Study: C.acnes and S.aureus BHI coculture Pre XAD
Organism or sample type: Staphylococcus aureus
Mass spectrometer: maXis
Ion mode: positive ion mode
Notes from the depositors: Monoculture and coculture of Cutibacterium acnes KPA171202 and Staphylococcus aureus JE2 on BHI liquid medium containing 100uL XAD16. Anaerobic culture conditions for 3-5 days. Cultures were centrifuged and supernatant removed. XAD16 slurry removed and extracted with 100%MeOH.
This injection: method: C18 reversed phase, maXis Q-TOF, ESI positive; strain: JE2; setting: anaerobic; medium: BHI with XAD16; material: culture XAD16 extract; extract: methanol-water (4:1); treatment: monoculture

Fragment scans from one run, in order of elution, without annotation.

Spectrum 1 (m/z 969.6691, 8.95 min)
159.1205 [4]  164.9140 [4]  175.0783 [4]  175.1314 [5]  201.0863 [4]  203.0890 [4]  219.1210 [7]  227.1031 [4]  233.1179 [5]  244.1256 [5]  255.9979 [4]  292.0701 [4]  319.0002 [4]  381.1857 [5]  426.1682 [4]  479.4684 [4]  554.1863 [4]  606.3250 [6]  608.3196 [5]  967.6537 [5]  967.7067 [4]  969.6673 [100]

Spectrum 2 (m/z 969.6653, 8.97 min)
120.0841 [7]  133.0867 [4]  136.0708 [5]  175.1322 [5]  207.1174 [4]  213.1326 [4]  229.1528 [10]  269.1664 [4]  302.1793 [4]  344.1864 [6]  357.2259 [4]  361.1749 [5]  401.2520 [4]  412.2373 [4]  416.1833 [4]  467.2581 [4]  565.2051 [5]  740.3705 [5]  967.3265 [4]  967.6306 [4]  969.6692 [100]

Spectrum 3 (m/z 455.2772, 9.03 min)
132.0128 [2]  165.0681 [2]  167.0835 [2]  174.9718 [2]  177.9954 [2]  181.1182 [2]  182.0632 [2]  190.1210 [6]  198.1880 [2]  199.0863 [2]  208.1351 [3]  219.1480 [2]  226.1470 [2]  227.0826 [2]  235.1613 [2]  261.0721 [2]  262.1252 [2]  282.0885 [5]  283.0893 [2]  299.2752 [2]  326.1192 [2]  369.1252 [15]  435.1674 [2]  455.2794 [100]

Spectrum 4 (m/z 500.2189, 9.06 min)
107.0482 [6]  127.0853 [5]  135.0053 [5]  155.1452 [5]  174.0399 [5]  177.1045 [5]  181.1057 [6]  199.1076 [7]  211.0843 [5]  224.0813 [7]  229.0544 [6]  240.1638 [5]  256.1338 [5]  261.0666 [20]  369.1233 [100]  370.1264 [34]  459.3938 [5]  461.2589 [6]  464.2848 [8]  465.2787 [5]  482.3999 [5]

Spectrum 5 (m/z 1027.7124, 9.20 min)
229.0941 [75]  245.1057 [100]  370.1344 [59]  375.2009 [94]  387.1509 [72]  455.2965 [95]  525.3187 [66]  781.4954 [69]  827.4182 [81]  847.0890 [63]  865.3376 [61]  1025.6113 [61]  1025.6650 [60]

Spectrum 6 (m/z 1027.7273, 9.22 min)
117.0926 [9]  157.1322 [6]  175.1316 [5]  258.1422 [4]  277.1037 [4]  344.0909 [4]  581.3129 [4]  781.4609 [5]  827.4376 [7]  829.4251 [4]  1025.6962 [4]  1027.7156 [100]

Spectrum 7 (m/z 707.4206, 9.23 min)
153.1200 [55]  166.0849 [52]  170.0548 [91]  173.8138 [51]  178.1160 [64]  185.0963 [59]  195.1019 [55]  202.1485 [50]  211.1440 [100]  221.0882 [59]  233.1324 [59]  233.1783 [62]  244.1235 [66]  273.1484 [65]  319.1603 [62]  326.2201 [50]  334.1883 [52]  337.1653 [59]  337.2355 [59]  341.1690 [55]  344.9721 [51]  405.0708 [55]  423.1488 [62]  437.2247 [57]  454.2829 [62]  551.1922 [70]  641.7676 [57]  647.3773 [64]

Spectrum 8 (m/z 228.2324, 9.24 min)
102.0932 [3]  107.0634 [6]  116.1071 [3]  122.0864 [4]  130.1277 [5]  131.0737 [4]  142.0692 [7]  148.0871 [12]  155.0583 [7]  158.0663 [4]  171.0140 [5]  172.0862 [5]  181.0922 [7]  183.0916 [100]  184.0922 [15]  186.0732 [10]  188.1136 [4]  189.0888 [4]  189.1114 [4]  201.0598 [6]  207.9926 [4]  228.2340 [65]

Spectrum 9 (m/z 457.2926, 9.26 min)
147.1153 [8]  165.0863 [15]  176.1493 [5]  181.1203 [6]  195.0684 [5]  236.1054 [5]  260.2097 [5]  266.1252 [5]  301.1544 [6]  343.2223 [5]  455.3268 [5]  457.2925 [100]

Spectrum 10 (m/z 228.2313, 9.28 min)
98.0933 [4]  100.0804 [5]  101.0848 [4]  108.0654 [4]  115.0554 [12]  116.1065 [4]  123.0813 [4]  124.0861 [6]  128.0569 [4]  142.0713 [4]  143.0615 [4]  144.1396 [5]  146.0643 [5]  147.0915 [4]  148.0885 [12]  155.9744 [4]  170.0542 [6]  182.1576 [4]  183.0916 [100]  184.0886 [6]  185.0724 [6]  188.0952 [5]  189.1134 [6]  200.1801 [4]  211.0988 [5]  228.2318 [49]

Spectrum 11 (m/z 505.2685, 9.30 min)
116.0719 [2]  117.0117 [2]  121.1012 [2]  123.1123 [3]  124.1101 [16]  126.0950 [2]  136.0513 [100]  137.0554 [10]  138.0489 [16]  162.0679 [10]  166.0884 [3]  199.0998 [3]  218.1282 [3]  220.1328 [2]  225.0568 [3]  229.1547 [4]  233.9876 [3]  240.1116 [3]  276.1608 [4]  408.1573 [2]  444.3542 [4]  461.2791 [7]  485.3037 [3]  505.2690 [10]

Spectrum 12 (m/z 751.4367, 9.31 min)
120.0822 [9]  147.0861 [5]  170.0631 [6]  179.0587 [6]  197.0968 [6]  227.1118 [6]  229.1604 [8]  245.1296 [6]  252.2053 [6]  268.1333 [6]  289.0567 [6]  339.1131 [6]  359.2173 [6]  366.4101 [6]  379.2521 [7]  425.1209 [7]  437.1939 [8]  448.2327 [8]  453.1115 [6]  525.1580 [6]  527.2249 [6]  597.3168 [6]  748.4189 [6]  749.3249 [6]  749.4194 [6]  751.4429 [100]

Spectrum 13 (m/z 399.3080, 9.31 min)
111.0426 [4]  121.0165 [4]  121.1054 [4]  123.0430 [4]  147.1209 [4]  187.0580 [4]  197.0332 [4]  215.0709 [6]  291.1743 [9]  323.1272 [3]  323.1562 [4]  336.2077 [4]  336.2383 [11]  337.2168 [5]  344.1837 [4]  366.2442 [3]  381.2923 [3]  383.1422 [3]  397.2335 [7]  399.3118 [100]

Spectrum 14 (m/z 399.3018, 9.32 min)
100.0763 [35]  105.0233 [34]  112.0758 [34]  132.1083 [33]  136.1150 [32]  137.0002 [31]  169.0545 [29]  179.0862 [34]  189.1477 [33]  209.1296 [34]  218.1638 [28]  222.0631 [39]  226.1094 [36]  238.1257 [32]  240.0981 [28]  242.1001 [29]  261.0912 [30]  280.1380 [30]  291.1695 [36]  295.0769 [29]  302.1861 [30]  306.1003 [31]  336.2298 [100]  379.1848 [37]  383.2345 [32]  397.2408 [64]

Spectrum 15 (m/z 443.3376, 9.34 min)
105.0711 [3]  112.0479 [5]  132.1016 [3]  148.1165 [3]  155.0669 [4]  159.0564 [3]  161.0902 [3]  162.0573 [4]  170.0612 [3]  185.0507 [5]  185.0674 [5]  195.1433 [3]  213.0743 [7]  214.0675 [4]  229.0302 [4]  229.0539 [4]  229.1561 [4]  235.1099 [3]  266.1327 [25]  267.1373 [4]  269.1097 [4]  284.1463 [3]  289.0608 [3]  292.1037 [3]  310.1218 [19]  311.1349 [3]  387.0929 [4]  443.3360 [100]

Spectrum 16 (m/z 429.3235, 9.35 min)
114.0935 [25]  123.1142 [46]  130.0609 [24]  137.0046 [48]  151.0367 [31]  151.1549 [29]  153.0031 [25]  155.0130 [100]  159.0619 [24]  167.1199 [34]  170.1135 [25]  171.0127 [75]  181.0934 [27]  182.1249 [29]  194.0014 [23]  197.1746 [27]  201.0673 [24]  204.9535 [34]  216.1135 [28]  245.1214 [24]  248.2671 [28]  249.1505 [39]  255.0736 [25]  257.0286 [25]  261.1801 [24]  267.0333 [32]  427.1982 [28]  427.2528 [33]

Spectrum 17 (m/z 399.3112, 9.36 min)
111.1219 [35]  121.1075 [36]  129.0831 [31]  133.0662 [28]  137.1337 [47]  143.0908 [28]  145.0343 [33]  147.0673 [28]  156.0876 [36]  169.0603 [33]  189.0505 [34]  253.0635 [29]  268.9756 [33]  279.1077 [29]  291.1672 [50]  336.2225 [100]  337.0829 [29]  383.2662 [37]  397.2347 [33]  397.2815 [37]

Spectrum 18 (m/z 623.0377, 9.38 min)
125.9934 [4]  204.9765 [4]  245.9387 [4]  269.9366 [4]  287.9518 [4]  289.9461 [10]  290.9296 [4]  311.9496 [4]  331.9544 [13]  333.9526 [4]  351.9640 [10]  352.9473 [4]  353.9613 [7]  373.9688 [5]  391.9764 [4]  393.9733 [25]  413.9785 [16]  415.9738 [17]  455.9937 [20]  457.9865 [7]  475.9969 [23]  477.9922 [37]  478.9854 [6]  540.0081 [100]  541.0112 [10]  558.0193 [35]  559.0248 [4]  623.0311 [83]

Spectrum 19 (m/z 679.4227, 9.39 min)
161.0809 [1]  163.1142 [1]  171.1191 [1]  187.1075 [1]  219.1761 [1]  220.1614 [1]  220.1792 [1]  221.1152 [1]  267.1230 [1]  268.1236 [2]  283.1691 [1]  311.2913 [1]  323.1910 [1]  324.1894 [2]  325.1983 [1]  401.2290 [1]  416.1792 [1]  417.1772 [1]  434.0718 [1]  434.1992 [1]  529.3082 [1]  581.2615 [1]  598.3898 [1]  677.4215 [1]  677.4822 [1]  679.4250 [100]

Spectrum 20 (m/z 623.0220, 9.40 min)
269.9445 [5]  287.9573 [5]  289.9485 [8]  290.9327 [4]  291.9465 [6]  292.9338 [4]  311.9583 [4]  331.9661 [13]  349.9771 [4]  351.9439 [5]  351.9685 [8]  353.9552 [5]  373.9771 [4]  393.9825 [23]  413.9893 [16]  415.9795 [11]  456.0020 [20]  457.9992 [6]  476.0035 [22]  478.0039 [42]  478.9981 [5]  540.0242 [100]  541.0254 [13]  558.0334 [34]  559.0399 [4]  602.0471 [4]

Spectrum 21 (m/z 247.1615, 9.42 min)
107.0620 [12]  119.0874 [4]  121.0903 [8]  124.0895 [100]  125.0886 [7]  137.0712 [4]  148.0880 [36]  158.0704 [4]  164.0590 [4]  165.1118 [16]  175.1020 [6]  219.0736 [4]

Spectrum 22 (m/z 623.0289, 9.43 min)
289.9370 [5]  291.9345 [4]  331.9500 [8]  351.9544 [8]  353.9518 [5]  373.9600 [4]  393.9651 [19]  395.9626 [4]  413.9717 [12]  415.9672 [13]  455.9813 [18]  457.9768 [5]  475.9880 [21]  477.9820 [35]  478.9781 [4]  539.9991 [93]  541.0020 [10]  558.0093 [29]  559.0166 [4]  623.0255 [100]

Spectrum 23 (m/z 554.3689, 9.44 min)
110.0748 [32]  117.0872 [48]  143.1071 [35]  159.1293 [35]  173.1157 [31]  175.1364 [47]  233.1733 [64]  234.1805 [48]  244.1425 [35]  245.1162 [47]  255.1584 [30]  261.1497 [55]  291.2169 [38]  299.0572 [29]  313.2058 [39]  355.0659 [43]  355.2902 [39]  360.1783 [54]  389.2532 [100]  390.2550 [42]  447.2942 [78]  497.2547 [31]  499.2339 [31]  505.3359 [88]  511.2560 [42]  551.3151 [32]  551.6342 [77]  552.2729 [52]

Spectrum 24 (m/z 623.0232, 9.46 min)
287.9393 [4]  289.9364 [6]  290.9221 [4]  291.9334 [4]  331.9466 [10]  333.9416 [5]  351.9517 [7]  353.9479 [5]  393.9606 [21]  395.9563 [5]  411.9717 [4]  413.9666 [15]  415.9630 [13]  455.9776 [21]  457.9747 [5]  475.9822 [21]  477.9773 [39]  478.9754 [4]  539.9924 [100]  540.9958 [11]  558.0040 [30]  559.0084 [4]  623.0153 [94]

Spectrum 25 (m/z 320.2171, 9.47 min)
103.0512 [10]  108.0826 [2]  120.0770 [100]  121.0809 [5]  122.0858 [1]  131.0433 [2]  149.0584 [3]  166.0450 [2]  166.0831 [16]  167.0567 [2]  167.0886 [2]  201.1194 [1]  239.0550 [1]  300.1587 [2]

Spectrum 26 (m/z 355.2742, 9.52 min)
101.0374 [5]  119.0519 [15]  121.1079 [5]  127.0661 [5]  131.0869 [5]  133.0649 [11]  135.0822 [4]  136.1153 [6]  142.1601 [9]  145.0905 [5]  151.0827 [5]  169.1276 [5]  173.1256 [5]  178.1190 [5]  185.1129 [5]  215.0790 [5]  219.0856 [5]  221.0849 [5]  237.1281 [5]  253.1673 [5]  296.1216 [5]  312.1327 [5]  327.1286 [5]  355.2780 [100]

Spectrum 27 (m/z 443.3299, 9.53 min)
130.0891 [46]  166.0737 [52]  168.0457 [49]  181.0573 [47]  188.0954 [48]  193.0196 [53]  198.0819 [48]  213.0639 [52]  247.1012 [52]  255.0651 [47]  310.1049 [100]  342.2226 [47]  385.1995 [54]

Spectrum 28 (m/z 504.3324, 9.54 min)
135.0766 [21]  163.1179 [29]  176.0861 [24]  180.1324 [29]  181.1300 [24]  190.1146 [52]  197.0725 [23]  200.0980 [25]  208.1275 [48]  218.1111 [32]  234.0977 [20]  236.1189 [100]  236.1442 [34]  249.1001 [36]  249.1263 [23]  254.1301 [81]  255.1402 [23]  276.1379 [27]  332.1711 [64]  388.2357 [52]  390.1658 [37]  392.1939 [53]  393.1922 [21]  444.2927 [97]  445.3008 [51]  485.3199 [26]  501.3603 [30]  502.2922 [43]

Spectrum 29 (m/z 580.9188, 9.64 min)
117.0911 [68]  123.1157 [29]  139.0676 [25]  171.1144 [25]  175.1323 [100]  233.1717 [43]  289.2039 [27]  301.0676 [29]  307.2020 [27]  308.1819 [29]  313.1955 [27]  325.2110 [27]  326.2076 [31]  353.2023 [22]  367.2328 [26]  371.2424 [41]  389.2463 [42]  409.2634 [30]  445.2768 [25]  447.2868 [100]  469.2935 [28]  487.3129 [38]  505.3273 [32]  506.3236 [25]  521.3936 [53]  563.3768 [22]  579.3303 [27]  579.3881 [31]

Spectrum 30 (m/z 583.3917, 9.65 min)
111.1159 [6]  117.0942 [7]  175.1309 [18]  177.1117 [5]  197.1179 [6]  233.1730 [12]  281.1396 [7]  307.1979 [13]  317.1821 [9]  325.2124 [7]  367.2117 [12]  368.2341 [7]  371.2390 [6]  389.2613 [16]  409.2690 [8]  421.2508 [31]  422.2607 [11]  447.2772 [10]  475.9864 [5]  497.3459 [6]  498.3654 [7]  505.3336 [9]  521.4001 [9]  522.4040 [7]  557.9626 [5]  558.0160 [26]  581.3618 [7]  583.3992 [100]

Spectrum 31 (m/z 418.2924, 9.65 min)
96.9945 [4]  112.0789 [7]  121.0269 [3]  127.0740 [4]  141.0699 [4]  149.0294 [4]  150.0539 [4]  155.1398 [3]  165.0897 [5]  172.0816 [4]  184.0780 [4]  207.0196 [4]  215.0861 [4]  226.1833 [4]  228.1243 [5]  230.0820 [4]  259.1117 [4]  260.1512 [6]  270.9987 [4]  291.1730 [6]  304.1554 [4]  306.1656 [14]  374.1681 [7]  375.1670 [4]  381.2916 [18]  382.2862 [7]  416.2696 [4]  418.2925 [100]

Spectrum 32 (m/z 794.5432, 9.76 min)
102.0642 [3]  126.0884 [3]  129.1017 [2]  132.1011 [30]  133.1011 [3]  136.0603 [12]  154.0891 [2]  203.0987 [3]  227.0930 [3]  276.1724 [3]  309.1295 [3]  383.1346 [4]  439.2044 [10]  440.2354 [3]  495.2634 [88]  496.2725 [17]  497.2700 [6]  551.3264 [100]  552.3279 [45]  553.3375 [5]  607.3886 [92]  608.3923 [54]  609.3887 [3]  663.4459 [52]  664.4493 [30]  665.4564 [8]  685.4274 [3]  735.4313 [3]

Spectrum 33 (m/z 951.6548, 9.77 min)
157.1135 [4]  271.1453 [2]  277.1760 [2]  285.0972 [3]  286.1461 [3]  289.1410 [2]  291.1110 [2]  310.0515 [2]  401.2076 [2]  401.2952 [2]  436.1544 [2]  577.3340 [2]  685.4620 [2]  727.2696 [2]  949.3793 [2]  951.6503 [100]

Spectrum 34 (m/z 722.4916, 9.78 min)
133.0852 [1]  165.0914 [1]  177.1075 [1]  383.1454 [2]  439.2015 [14]  440.2050 [5]  441.2060 [1]  495.2625 [77]  496.2123 [1]  496.2661 [23]  497.2688 [3]  546.3123 [2]  551.3264 [65]  552.3287 [23]  553.3284 [6]  607.3871 [54]  608.3925 [26]  609.4017 [5]  659.4288 [2]  663.4510 [27]  664.4525 [10]  665.4505 [3]  685.4329 [100]  686.4362 [7]  703.4321 [1]  718.4479 [2]  719.4231 [2]  719.4547 [3]

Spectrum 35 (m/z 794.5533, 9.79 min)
128.0734 [2]  129.1024 [6]  130.0848 [3]  130.0984 [3]  131.1169 [6]  132.1010 [30]  136.0634 [4]  383.1429 [2]  438.2032 [2]  439.1996 [12]  440.2009 [4]  495.2623 [69]  496.2580 [17]  497.2734 [5]  551.3281 [90]  552.2787 [7]  552.3260 [40]  553.2844 [2]  553.3432 [8]  607.3325 [15]  607.3903 [100]  608.3854 [34]  609.3917 [10]  663.4000 [16]  663.4586 [42]  664.3971 [7]  664.4595 [20]  665.4686 [6]

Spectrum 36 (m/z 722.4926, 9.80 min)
383.1404 [3]  439.2032 [14]  440.2056 [3]  495.2633 [81]  496.2683 [25]  497.2775 [2]  551.3256 [85]  552.3299 [30]  553.3320 [4]  607.3879 [62]  608.3933 [25]  609.3929 [4]  663.4532 [28]  664.4540 [13]  665.4557 [5]  685.4341 [100]  686.4305 [3]  719.4489 [2]

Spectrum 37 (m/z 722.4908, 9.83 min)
383.1358 [2]  439.2039 [14]  440.2009 [3]  495.2649 [71]  496.2679 [23]  497.2727 [4]  551.3265 [82]  552.3286 [29]  553.3327 [5]  607.3890 [58]  608.3925 [23]  609.3942 [5]  663.4511 [30]  664.4556 [16]  665.4539 [4]  685.4324 [100]  686.4384 [6]  703.4415 [1]

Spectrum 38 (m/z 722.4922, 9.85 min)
383.1429 [2]  439.2047 [17]  440.2083 [5]  495.2690 [86]  496.2722 [25]  497.2752 [4]  551.3319 [89]  552.3352 [34]  553.3398 [7]  607.3947 [64]  608.3973 [28]  609.4037 [5]  610.3998 [1]  663.4572 [34]  664.4615 [18]  665.4645 [2]  685.4397 [100]  686.4390 [5]  703.4494 [1]

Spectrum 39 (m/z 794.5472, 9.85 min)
129.1024 [1]  130.0891 [2]  131.1183 [2]  132.1034 [23]  133.1062 [3]  136.0613 [3]  439.2032 [8]  440.2036 [3]  441.2092 [1]  495.1787 [1]  495.2644 [74]  496.2692 [19]  497.2735 [4]  498.2663 [2]  551.2231 [1]  551.3278 [100]  552.3320 [37]  553.3310 [7]  607.3900 [97]  608.3941 [35]  609.4016 [7]  610.3913 [2]  663.4545 [61]  664.4576 [29]  665.4585 [7]  666.4667 [2]  754.3475 [1]

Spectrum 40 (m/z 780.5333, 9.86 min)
105.0724 [5]  115.0861 [3]  116.0686 [6]  116.1469 [2]  117.1035 [2]  118.0869 [17]  120.1004 [2]  122.0992 [3]  147.1182 [2]  269.1474 [2]  307.1181 [2]  311.1396 [2]  439.2057 [15]  440.2045 [2]  495.2655 [86]  496.2743 [20]  497.2668 [5]  551.3262 [100]  552.3361 [36]  553.3441 [8]  607.3929 [93]  608.3951 [37]  609.3932 [7]  616.8039 [2]  663.4569 [52]  664.4576 [26]  665.4156 [3]  665.4608 [6]

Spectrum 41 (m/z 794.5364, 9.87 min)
129.0979 [1]  130.0836 [2]  132.1002 [18]  134.0669 [1]  136.0560 [1]  363.1756 [2]  439.1980 [11]  440.2028 [3]  495.2577 [75]  496.2626 [20]  497.2650 [3]  551.3195 [100]  552.3239 [38]  553.3250 [8]  607.3815 [82]  608.3837 [29]  609.3899 [6]  663.4431 [57]  664.4451 [27]  665.4521 [7]

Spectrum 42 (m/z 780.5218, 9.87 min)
100.0736 [1]  116.0697 [5]  118.0851 [18]  120.1011 [4]  122.0933 [1]  237.1002 [1]  244.1251 [2]  247.1662 [1]  383.1294 [2]  403.3181 [1]  430.2093 [1]  439.1956 [10]  440.2081 [5]  495.2576 [78]  496.2603 [28]  497.2609 [4]  547.2767 [2]  551.3199 [98]  552.3220 [35]  553.3292 [7]  554.0203 [1]  607.3831 [100]  608.3856 [36]  609.3842 [5]  663.4440 [61]  664.4462 [25]  665.4413 [8]  666.4493 [1]

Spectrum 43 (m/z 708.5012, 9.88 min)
110.0983 [4]  169.1279 [4]  189.1264 [3]  244.1235 [19]  245.1268 [7]  258.1871 [3]  277.1236 [3]  328.2423 [3]  366.1978 [4]  381.1519 [4]  439.1922 [22]  440.2020 [7]  495.1992 [3]  495.2568 [83]  496.2598 [30]  497.2591 [6]  551.3187 [100]  552.3209 [37]  553.3201 [3]  607.3798 [73]  608.3860 [24]  609.3870 [7]  663.4433 [49]  664.4433 [20]  665.4321 [4]  665.4557 [6]  706.3688 [3]  708.4932 [3]

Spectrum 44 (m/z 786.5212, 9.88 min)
105.0703 [3]  107.0589 [1]  122.0982 [2]  123.0903 [3]  124.0382 [1]  124.0857 [100]  125.0809 [36]  126.0653 [2]  128.0420 [1]  229.1539 [1]  439.1991 [3]  495.2560 [16]  496.2648 [8]  497.2444 [1]  497.2701 [1]  551.3165 [16]  552.3255 [6]  553.3302 [3]  607.3158 [1]  607.3795 [11]  608.3858 [5]  609.3787 [5]  610.4402 [1]  663.4477 [8]  664.4528 [6]  665.4719 [2]  685.4281 [1]

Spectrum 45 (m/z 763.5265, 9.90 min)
98.0732 [21]  99.0744 [6]  101.0742 [100]  101.1142 [6]  102.0939 [33]  102.1353 [5]  103.0989 [9]  103.1315 [4]  104.0723 [8]  108.0705 [4]  116.9312 [4]  257.1050 [4]  275.1666 [4]  289.1153 [4]  296.0957 [4]  337.1781 [4]  495.2548 [18]  495.2935 [12]  551.2662 [8]  551.3203 [21]  552.2936 [4]  552.3472 [6]  607.3074 [4]  607.3895 [18]  609.3939 [4]  663.4841 [5]  664.4808 [8]  761.4639 [4]

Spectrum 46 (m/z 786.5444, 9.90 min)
105.0651 [4]  118.0813 [3]  120.1070 [3]  122.0647 [2]  122.0935 [7]  123.0948 [4]  124.0860 [100]  125.0735 [47]  126.0630 [4]  126.0839 [7]  127.0672 [5]  127.0928 [3]  439.1855 [4]  495.2536 [26]  496.2554 [11]  496.3029 [4]  497.2581 [7]  551.3071 [29]  552.3190 [15]  553.3284 [6]  607.3721 [33]  608.3834 [11]  609.3735 [6]  663.4391 [21]  664.4282 [10]  664.4530 [10]  665.4356 [3]  665.4890 [3]

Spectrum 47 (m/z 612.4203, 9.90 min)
117.0899 [38]  125.0936 [17]  133.0852 [19]  137.0945 [16]  142.0687 [17]  175.1310 [100]  186.1110 [16]  223.1613 [17]  233.1668 [36]  233.1936 [18]  255.1445 [34]  267.1218 [17]  286.1548 [17]  313.1869 [36]  314.2078 [18]  331.1747 [19]  331.2200 [27]  332.2034 [23]  389.2467 [27]  390.2444 [33]  390.2928 [23]  429.2873 [17]  447.2832 [48]  448.2861 [27]  505.3372 [47]  506.3284 [35]  546.3592 [24]  564.3702 [26]

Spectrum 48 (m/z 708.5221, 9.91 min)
153.0698 [8]  163.1470 [6]  232.9826 [5]  244.1261 [19]  245.1305 [5]  263.1454 [9]  327.0812 [5]  366.1979 [8]  381.2952 [7]  383.0883 [5]  427.2899 [5]  439.0954 [9]  439.1899 [17]  439.2202 [14]  444.2195 [6]  495.1731 [8]  495.2603 [81]  496.2642 [45]  497.2676 [12]  551.3170 [100]  552.3164 [42]  607.3765 [56]  608.3871 [37]  663.4277 [34]  664.4631 [29]  665.4393 [7]  666.4514 [6]  706.3746 [5]

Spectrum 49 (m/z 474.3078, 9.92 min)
97.0641 [2]  141.0529 [2]  147.1173 [2]  157.0899 [2]  174.0406 [4]  188.0828 [2]  213.0500 [2]  230.0994 [2]  250.0572 [38]  251.0520 [8]  252.0575 [2]  287.1445 [2]  291.1210 [2]  306.1099 [78]  307.1247 [16]  308.1386 [2]  324.1595 [2]  334.0445 [2]  362.1689 [100]  362.3123 [2]  363.1773 [29]  364.1642 [3]  418.2401 [16]  419.2147 [3]  419.2552 [4]  432.1966 [3]  432.2596 [2]  471.3119 [2]

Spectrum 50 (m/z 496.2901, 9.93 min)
213.1929 [76]  236.9708 [94]  380.2000 [89]  450.1895 [100]

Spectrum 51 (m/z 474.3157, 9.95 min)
147.1220 [4]  149.0567 [2]  163.0726 [3]  211.0930 [3]  230.1006 [3]  250.0607 [45]  250.1008 [3]  251.0645 [8]  291.0319 [2]  291.0816 [5]  306.0529 [5]  306.1223 [62]  307.1244 [14]  347.1329 [8]  348.1362 [4]  362.0874 [3]  362.1809 [100]  362.2413 [11]  363.1867 [19]  364.1820 [2]  389.1209 [3]  403.1908 [10]  404.2188 [3]  418.2589 [6]  419.2473 [6]  420.2596 [3]  471.3462 [3]  474.3156 [5]
